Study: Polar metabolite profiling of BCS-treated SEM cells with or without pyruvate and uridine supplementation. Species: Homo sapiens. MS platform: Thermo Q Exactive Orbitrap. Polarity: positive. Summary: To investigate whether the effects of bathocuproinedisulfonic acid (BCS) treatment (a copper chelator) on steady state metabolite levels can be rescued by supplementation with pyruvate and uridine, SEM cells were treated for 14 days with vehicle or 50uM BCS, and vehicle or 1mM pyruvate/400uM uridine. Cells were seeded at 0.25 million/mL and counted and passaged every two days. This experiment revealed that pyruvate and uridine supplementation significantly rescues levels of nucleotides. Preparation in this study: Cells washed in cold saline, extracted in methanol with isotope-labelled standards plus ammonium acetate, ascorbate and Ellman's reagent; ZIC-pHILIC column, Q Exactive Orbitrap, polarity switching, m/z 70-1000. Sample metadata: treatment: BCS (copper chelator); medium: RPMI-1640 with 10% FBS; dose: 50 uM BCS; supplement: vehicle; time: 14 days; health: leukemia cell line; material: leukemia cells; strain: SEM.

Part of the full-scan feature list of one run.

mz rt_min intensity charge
141.040 10.25 2.8e5 -
230.065 10.25 2.8e5 -
260.052 10.25 2.2e5 -
298.076 10.25 1.8e5 -
144.065 10.25 1.7e5 -
405.007 10.25 1.3e5 -
360.112 10.25 1.3e5 -
422.033 10.25 1.1e5 -
168.065 10.25 9.5e4 -
625.109 10.25 9.2e4 -
206.065 10.25 7.5e4 -
912.157 10.25 7.1e4 -
126.055 10.25 7.0e4 -
249.000 10.25 4.2e4 -
365.103 10.25 4.1e4 -
209.153 10.25 3.9e4 -
141.066 10.25 3.9e4 -
480.072 10.25 3.9e4 -
278.086 10.28 4.3e5 -
321.091 10.28 3.9e5 -
630.065 10.28 3.9e5 1
113.107 10.28 3.5e5 -
319.075 10.28 2.3e5 -
255.064 10.28 1.7e5 -
324.091 10.28 1.5e5 -
322.075 10.28 1.4e5 -
303.081 10.28 1.3e5 -
296.096 10.28 1.3e5 -
652.047 10.28 8.8e4 -
368.080 10.28 7.8e4 -
251.086 10.28 6.9e4 -
239.065 10.28 6.6e4 -
708.504 10.28 5.8e4 -
295.210 10.28 5.8e4 -
178.159 10.28 5.4e4 -
646.038 10.28 5.1e4 -
91.054 10.28 4.9e4 -
177.054 10.28 4.9e4 -
527.994 10.28 4.0e4 -
160.060 10.28 3.9e4 -
186.112 10.28 3.8e4 -
277.102 10.30 2.7e5 -
88.112 10.30 2.7e5 -
615.148 10.30 2.2e5 1
295.112 10.30 1.6e5 -
324.057 10.30 1.6e5 -
260.075 10.30 1.2e5 -
208.044 10.30 1.1e5 -
322.015 10.30 6.0e4 -
233.076 10.30 5.2e4 -
159.149 10.30 4.9e4 -
155.129 10.30 4.4e4 -
356.277 10.30 4.1e4 -
292.102 10.30 3.9e4 -
275.086 10.33 5.4e5 1
340.026 10.33 4.7e5 -
365.066 10.33 2.1e5 -
284.196 10.33 9.8e4 -
332.059 10.33 7.0e4 -
174.997 10.33 6.3e4 -
300.200 10.33 5.0e4 -
319.086 10.33 4.1e4 -
350.070 10.35 1.8e5 -
255.008 10.35 1.2e5 -
390.062 10.35 1.0e5 -
148.096 10.35 6.7e4 -
236.997 10.35 3.9e4 -
757.079 10.38 2.1e5 1
249.045 10.38 4.5e4 -
231.010 10.40 3.2e5 -
235.092 10.40 1.2e5 -
252.992 10.40 4.6e4 -
597.997 10.40 4.5e4 -
248.123 10.40 4.1e4 -
209.003 10.43 1.3e5 -
401.058 10.43 5.6e4 -
414.075 10.43 5.0e4 -
262.150 10.43 4.7e4 -
277.138 10.43 4.4e4 -
213.047 10.43 4.1e4 -
347.165 10.45 7.6e4 -
187.071 10.45 6.7e4 -
277.102 10.48 5.4e5 -
249.107 10.48 2.5e5 -
232.081 10.48 1.7e5 -
164.103 10.48 1.1e5 -
259.092 10.48 1.0e5 -
289.053 10.48 6.7e4 -
204.134 10.48 4.9e4 -
349.052 10.51 3.2e5 1
137.045 10.51 1.7e5 -
232.140 10.51 1.6e5 -
241.985 10.51 1.0e5 -
569.052 10.51 7.3e4 -
371.033 10.51 7.1e4 -
250.050 10.51 6.1e4 -
347.226 10.51 6.0e4 -
394.009 10.51 5.3e4 -
233.041 10.51 4.1e4 -
164.008 10.53 3.8e5 -
